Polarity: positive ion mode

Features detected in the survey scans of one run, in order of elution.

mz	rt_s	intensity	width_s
415.253	165	2.1e4	2
478.988	165	5.4e3	3
431.427	165	4.1e3	2
538.781	166	1.8e4	2
538.531	166	1.6e4	2
453.210	166	7.3e3	2
431.227	166	5.6e3	2
717.702	166	4.0e3	2
599.389	166	4.1e4	3
300.199	166	1.4e4	2
263.138	166	4.3e3	2
343.131	166	1.7e4	1
343.538	166	4.7e3	2
360.237	166	4.5e3	2
397.224	167	7.5e3	2
239.969	167	9.5e3	3
248.223	167	1.7e4	2
441.787	167	5.1e3	3
882.566	167	3.8e3	2
215.092	168	4.3e3	30
282.907	168	3.6e3	3
257.979	168	9.3e3	21
555.363	168	5.4e3	2
409.198	168	3.9e3	2
443.268	169	4.3e3	2
272.933	169	9.1e3	36
282.903	170	3.7e3	9
459.280	170	1.2e4	2
497.234	170	5.8e3	2
538.249	170	3.7e3	2
165.046	171	3.6e3	18
565.603	172	4.0e4	2
433.941	172	5.7e3	2
578.252	172	5.6e3	2
434.191	172	5.1e3	2
847.899	172	4.5e3	2
594.614	172	7.9e3	3
393.201	173	2.4e4	2
393.452	173	2.1e4	2
523.932	173	1.4e4	2
393.953	173	3.6e3	2
520.801	173	6.4e3	2
516.315	173	4.3e3	2
656.314	174	4.1e3	2
525.286	174	4.4e4	2
541.260	174	4.6e3	2
407.455	174	4.5e3	2
407.709	174	4.2e3	2
445.257	174	3.7e3	2
282.907	174	3.6e3	2
503.306	175	7.5e3	2
282.903	176	3.8e3	2
279.092	177	6.3e3	25
515.955	177	5.5e3	2
448.213	177	4.3e3	2
400.240	177	4.0e3	3
564.358	178	6.4e4	2
569.313	178	2.7e4	2
547.330	178	4.6e3	2
837.395	179	4.0e3	3
956.595	179	7.6e3	3
956.880	179	7.5e3	3
956.454	179	5.4e3	3
837.147	179	4.4e3	3
837.271	179	4.4e3	4
957.170	179	4.3e3	3
276.126	179	4.0e3	2
956.738	179	9.0e3	3
957.027	179	6.2e3	3
459.480	180	2.1e4	3
459.228	180	2.1e4	3
611.968	180	1.0e4	3
459.982	180	4.8e3	3
183.184	180	6.4e3	2
265.223	181	8.3e3	3
298.045	181	4.4e4	2
362.889	181	2.7e4	2
318.877	181	1.0e4	1
194.154	181	9.5e3	98
280.098	181	7.1e3	2
88.024	181	6.5e3	1
468.714	181	6.4e3	1
151.035	181	5.8e3	110
783.357	181	3.7e3	2
783.857	182	1.1e4	3
608.385	182	4.0e4	3
613.339	182	1.4e4	2
90.526	182	4.0e3	106
239.966	182	9.9e3	48
535.555	182	4.6e3	3
652.025	182	3.9e3	1
689.112	184	1.6e4	2
689.314	184	1.5e4	3
689.510	184	1.3e4	2
861.387	184	1.2e4	2
861.135	184	1.0e4	2
688.911	184	6.9e3	2
861.885	184	6.2e3	2
860.883	184	5.0e3	2
551.695	184	3.8e3	3
689.711	185	7.8e3	2
689.907	185	4.1e3	2
491.730	185	5.7e3	2
484.246	185	5.0e3	2
481.234	185	3.8e3	2
652.412	185	2.4e4	2
657.365	185	8.1e3	2
165.045	186	3.7e3	54
675.103	186	1.4e4	2
674.903	186	1.2e4	2
843.630	186	1.2e4	3
843.375	186	1.0e4	2
675.305	186	1.0e4	2
675.505	186	7.3e3	2
674.703	186	6.2e3	2
843.124	186	5.9e3	2
141.000	186	4.8e3	83
326.067	186	3.6e3	2
443.006	186	3.6e3	2
243.206	187	3.1e4	2
726.342	187	1.0e4	2
231.907	187	5.6e3	71
156.041	187	4.5e3	80
470.760	188	6.0e3	2
935.987	188	3.7e3	3
184.002	188	1.0e4	114
936.126	188	4.2e3	3
282.903	188	3.6e3	5
273.166	189	2.3e4	3
696.438	189	1.6e4	2
701.391	189	5.2e3	2
696.431	189	1.2e4	3
239.088	190	2.8e4	3
229.139	190	1.2e4	5
217.107	190	6.8e3	3
282.907	190	3.6e3	4
358.713	190	7.0e3	2
740.463	191	1.2e4	2
745.416	191	4.1e3	2
370.736	191	3.6e3	2
142.976	192	2.0e4	119
112.978	192	8.8e3	119
574.311	192	5.8e3	2
574.060	192	4.9e3	2
286.227	193	3.2e4	2
430.242	193	3.0e4	2
257.975	193	7.9e3	6
271.117	193	7.0e3	3
198.185	194	2.7e4	206
784.489	194	1.0e4	2
392.749	194	4.5e3	2
401.261	194	4.3e3	2
785.486	194	3.8e3	3
789.443	194	3.6e3	2
272.933	194	9.4e3	24
431.708	195	4.1e3	2
645.594	195	7.7e3	2
645.347	195	5.3e3	2
339.046	196	2.5e4	2
450.040	196	1.5e4	2
957.142	196	9.7e3	3
956.854	196	6.1e3	3
411.004	196	5.4e3	2
367.041	196	4.4e3	3
215.049	196	1.3e4	3
472.020	196	9.2e3	2
957.285	196	9.0e3	3
957.000	196	8.0e3	3
957.426	196	6.6e3	3
957.574	196	4.8e3	3
695.762	196	4.3e3	3
695.956	196	4.1e3	3
259.203	196	1.1e4	3
696.160	196	3.8e3	2
828.515	196	7.5e3	2
423.276	196	6.5e3	2
414.762	196	4.4e3	2
239.969	198	9.6e3	3
81.521	198	9.2e3	89
631.341	198	5.1e3	2
299.108	198	2.5e4	3
203.063	198	7.6e3	4
315.078	198	4.3e3	3
445.288	199	8.4e3	2
872.539	199	5.7e3	2
436.776	199	4.9e3	2
285.131	199	2.3e4	2
905.917	199	9.8e3	4
906.099	199	7.5e3	4
766.703	200	1.5e4	3
830.593	200	1.5e4	3
766.854	200	1.2e4	3
247.086	200	1.0e4	3
712.225	200	8.4e3	3
664.609	200	7.3e3	3
767.011	200	7.1e3	3
664.742	200	6.6e3	5
870.012	200	4.6e3	2
712.368	200	4.5e3	4
869.818	200	4.1e3	3
